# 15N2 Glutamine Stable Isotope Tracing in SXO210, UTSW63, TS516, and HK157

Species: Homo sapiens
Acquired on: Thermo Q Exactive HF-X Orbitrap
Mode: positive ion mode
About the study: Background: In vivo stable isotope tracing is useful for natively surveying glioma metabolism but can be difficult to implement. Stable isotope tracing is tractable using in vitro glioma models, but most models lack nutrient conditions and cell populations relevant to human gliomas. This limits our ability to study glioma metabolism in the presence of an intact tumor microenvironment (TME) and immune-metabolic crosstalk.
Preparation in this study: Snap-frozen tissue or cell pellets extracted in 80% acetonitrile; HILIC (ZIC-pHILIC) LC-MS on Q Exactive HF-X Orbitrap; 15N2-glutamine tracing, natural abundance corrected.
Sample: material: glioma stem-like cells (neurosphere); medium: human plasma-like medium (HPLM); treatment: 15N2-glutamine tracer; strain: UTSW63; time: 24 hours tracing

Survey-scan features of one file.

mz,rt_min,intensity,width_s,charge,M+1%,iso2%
314.179,4.14,2.9e4,8,-,-,-
270.953,4.14,2.6e4,34,-,-,-
202.179,4.14,2.0e4,14,-,-,-
97.076,4.16,8.2e4,21,-,-,-
248.034,4.16,4.4e4,7,-,-,-
405.198,4.16,2.5e4,24,-,-,-
239.138,4.16,2.2e4,19,-,-,-
164.091,4.18,5.2e4,13,-,-,-
843.591,4.18,2.1e4,27,-,-,-
813.541,4.22,2.1e4,27,-,-,-
231.250,4.26,7.3e4,35,-,-,-
212.100,4.26,2.9e4,15,-,-,-
212.152,4.30,2.3e4,56,-,-,-
348.905,4.30,1.9e4,20,-,-,-
135.101,4.36,2.1e4,48,-,-,-
191.102,4.36,2.0e4,8,-,-,-
212.100,4.38,3.3e4,22,-,-,-
150.026,4.38,2.2e4,20,-,-,-
73.039,4.38,2.1e4,14,-,-,-
224.891,4.38,2.0e4,24,-,-,-
672.405,4.40,2.6e4,28,-,-,-
254.979,4.40,2.1e4,52,-,-,-
149.059,4.40,2.0e4,44,-,-,-
128.081,4.42,2.3e4,8,-,-,-
377.144,4.42,2.1e4,15,-,-,-
292.034,4.42,2.0e4,18,-,-,-
150.112,4.44,2.6e5,16,-,-,-
203.048,4.44,3.3e4,7,-,-,-
137.058,4.44,2.7e4,13,-,-,-
245.094,4.46,2.5e4,9,-,-,-
105.070,4.48,3.2e4,28,-,-,-
274.200,4.48,2.0e4,27,-,-,-
96.921,4.50,2.0e5,147,-,-,-
214.098,4.52,2.2e4,23,-,-,-
142.086,4.52,2.1e4,12,-,-,-
160.901,4.54,2.0e5,21,-,-,-
135.080,4.54,2.3e4,9,-,-,-
212.152,4.54,1.9e4,22,-,-,-
85.010,4.56,1.3e5,7,-,-,-
142.122,4.56,1.1e5,9,-,-,-
